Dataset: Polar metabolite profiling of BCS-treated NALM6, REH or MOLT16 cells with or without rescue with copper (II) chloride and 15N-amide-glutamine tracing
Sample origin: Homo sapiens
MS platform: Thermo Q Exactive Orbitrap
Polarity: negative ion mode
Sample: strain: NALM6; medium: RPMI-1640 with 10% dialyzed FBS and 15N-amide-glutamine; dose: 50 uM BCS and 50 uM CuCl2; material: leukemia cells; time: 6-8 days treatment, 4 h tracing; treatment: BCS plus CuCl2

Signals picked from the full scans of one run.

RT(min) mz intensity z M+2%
1.78 456.964 2.0e5 - -
1.78 305.019 1.9e5 - -
1.78 826.562 1.9e5 - -
1.78 422.773 1.8e5 - -
1.78 382.998 1.8e5 - -
1.78 94.114 1.7e5 - -
1.78 840.540 1.3e5 - -
1.78 379.046 1.3e5 - -
1.78 229.018 1.3e5 - -
1.78 896.603 1.2e5 - -
1.80 423.027 6.2e5 - -
1.80 269.249 3.2e5 - -
1.80 336.022 2.8e5 - -
1.81 792.541 1.5e6 - -
1.81 846.588 1.3e6 1 28
1.81 241.218 4.2e5 1 -
1.81 828.578 3.1e5 1 -
1.81 212.003 2.9e5 - -
1.81 151.982 2.9e5 - -
1.81 253.218 2.7e5 - -
1.81 257.990 2.3e5 - -
1.81 778.561 2.3e5 - -
1.81 105.752 2.2e5 - -
1.81 854.593 2.2e5 - -
1.81 892.572 2.1e5 - -
1.81 894.587 2.1e5 1 -
1.81 239.130 1.9e5 - -
1.81 297.244 1.8e5 - -
1.81 108.005 1.8e5 - -
1.81 890.556 1.7e5 - -
1.81 795.559 1.6e5 - -
1.81 269.213 1.5e5 - -
1.81 336.328 1.4e5 - -
1.81 830.591 1.2e5 - -
1.81 804.578 1.2e5 - -
1.81 916.571 1.2e5 - -
1.83 391.024 5.8e5 - -
1.83 243.017 5.5e5 1 -
1.83 375.249 3.6e5 - -
1.83 335.018 1.9e6 - -
1.83 347.035 1.7e6 1 -
1.83 349.009 1.6e6 1 9
1.83 382.006 1.4e6 1 -
1.83 408.981 9.9e5 1 -
1.83 265.029 9.0e5 1 -
1.83 276.988 8.1e5 1 -
1.83 227.203 7.9e5 1 -
1.83 248.081 7.5e5 2 -
1.83 180.014 7.4e5 - -
1.83 842.557 7.3e5 1 -
1.83 335.010 6.6e5 1 28
1.83 722.514 5.2e5 - -
1.83 485.993 4.3e5 - -
1.83 259.985 4.3e5 - -
1.83 224.003 4.2e5 - -
1.83 420.034 3.9e5 - -
1.83 124.000 3.7e5 - -
1.83 279.160 3.1e5 1 -
1.83 244.009 2.9e5 - -
1.83 122.993 2.7e5 - -
1.83 282.252 2.5e5 - -
1.83 422.760 2.4e5 1 -
1.83 179.019 2.3e5 - -
1.83 365.990 2.2e5 - -
1.83 423.222 2.2e5 1 -
1.83 152.986 2.1e5 - -
1.83 94.754 1.9e5 - -
1.83 172.959 1.6e5 - -
1.83 318.999 1.6e5 - -
1.83 739.512 1.5e5 - -
1.83 150.016 1.4e5 - -
1.83 816.541 1.3e5 1 -
1.83 261.996 1.2e5 - -
1.83 193.161 1.2e5 - -
1.85 309.171 1.6e6 - -
1.86 374.246 1.5e6 - -
1.86 798.250 3.4e5 - -
1.86 363.979 1.5e5 - -
1.86 88.988 1.5e5 - -
1.86 154.986 1.2e5 - -
1.87 366.982 1.9e5 - -
1.87 285.271 1.4e5 - -
1.88 260.993 5.5e5 - -
1.88 274.003 3.6e5 1 -
1.88 822.579 3.5e5 - -
1.88 310.175 3.1e5 - -
1.88 269.140 1.8e5 - -
1.88 716.525 1.6e5 - -
1.88 751.549 1.5e5 - -
1.88 506.978 1.5e5 - -
1.88 223.135 1.4e5 - -
1.88 213.187 1.4e5 - -
1.88 867.560 1.4e5 - -
1.88 239.061 1.4e5 - -
1.88 271.228 1.3e5 - -
1.88 863.565 1.3e5 - -
1.88 249.079 1.2e5 - -
1.90 528.274 1.7e5 - -
1.90 793.544 7.0e5 1 -
1.90 185.970 2.5e5 - -
1.90 806.557 1.6e5 - -
1.90 153.992 1.6e5 - -
1.90 832.572 1.3e5 - -
1.90 740.522 1.2e5 - -
1.92 233.155 3.2e5 - -
1.93 454.969 1.5e6 1 -
1.93 763.562 7.4e5 1 -
1.93 258.008 5.2e5 1 -
1.93 210.042 3.2e5 - -
1.93 379.201 2.3e5 - -
1.93 482.255 2.2e5 2 -
1.93 806.593 2.1e5 - -
1.93 410.979 1.6e5 - -
1.93 779.566 1.5e5 - -
1.93 775.547 1.2e5 - -
1.93 762.550 1.2e5 - -
1.95 290.991 1.9e5 - -
1.95 229.987 1.3e5 - -
1.95 257.982 4.3e5 1 -
1.95 350.985 2.2e5 - -
1.95 584.358 2.1e5 1 -
1.95 378.814 1.9e5 - -
1.95 423.235 1.8e5 - -
1.95 226.007 1.6e5 - -
1.95 379.209 1.5e5 - -
1.95 671.466 1.2e5 - -
1.98 205.161 3.3e5 - -
1.98 393.023 2.8e5 - -
1.98 761.547 1.8e5 - -
1.98 352.982 1.6e5 - -
1.98 249.150 1.5e5 - -
2.00 456.975 3.7e5 1 47
2.00 349.978 3.2e5 - -
2.00 185.156 2.1e5 - -
2.00 251.484 1.7e5 - -
2.00 503.975 1.4e5 - -
2.00 332.976 1.2e5 - -
2.03 171.140 6.9e5 - -
2.03 425.005 4.3e5 - -
2.03 639.900 1.8e5 - -
2.03 153.993 1.7e5 - -
2.03 201.115 1.3e5 - -
2.03 582.343 1.2e5 - -
2.03 211.135 1.2e5 - -
2.05 157.125 2.0e6 1 -
2.05 556.327 1.8e5 - -
2.07 221.083 1.3e5 - -
2.10 106.042 1.9e6 - -
2.10 192.050 1.6e6 1 5
2.10 333.092 1.2e6 1 5
2.10 109.042 9.8e5 - -
2.10 132.058 7.5e5 - -
2.10 124.053 4.2e5 - -
2.10 289.102 3.8e5 - -
2.10 130.043 3.3e5 - -
2.10 134.038 3.2e5 - -
2.10 150.069 2.8e5 - -
2.10 136.053 2.8e5 - -
2.10 82.041 2.5e5 - -
2.10 118.043 2.1e5 - -
2.10 228.023 1.5e5 - -
2.10 95.025 1.4e5 - -
2.10 131.037 1.4e5 - -
2.10 105.047 1.2e5 - -
2.10 135.058 1.2e5 - -
2.12 212.013 2.5e5 - -
2.12 591.944 1.5e5 1 -
2.12 743.544 1.4e5 - -
2.15 165.042 2.9e5 - -
2.15 279.045 1.6e5 - -
2.17 242.177 2.1e6 1 -
2.17 391.286 9.9e5 - -
2.17 172.959 3.2e5 - -
2.19 393.981 1.8e5 - -
2.20 143.109 1.1e6 - -
2.20 129.094 7.8e5 - -
2.20 226.182 2.9e5 1 -
2.20 112.990 1.2e5 - -
2.22 457.054 4.5e5 1 10
2.22 392.289 2.7e5 - -
2.22 197.997 2.3e5 - -
2.22 804.578 1.4e5 1 -
2.22 214.019 1.3e5 - -
2.22 413.065 1.2e5 - -
2.25 295.899 2.1e5 - -
2.27 228.161 2.5e5 1 -
2.27 438.992 1.3e5 - -
2.32 561.970 1.2e5 - -
2.34 153.024 2.5e5 - -
2.34 213.975 2.3e5 - -
2.36 648.983 3.9e5 - -
2.37 171.104 3.7e5 - -
2.39 125.989 1.5e6 - -
2.39 276.012 3.3e5 - -
2.39 744.556 1.6e5 - -
2.41 623.980 1.7e5 - -
2.42 236.003 1.6e6 1 4
2.42 141.984 1.2e6 - -
2.42 192.014 1.2e6 1 -
2.42 503.983 1.0e6 1 7
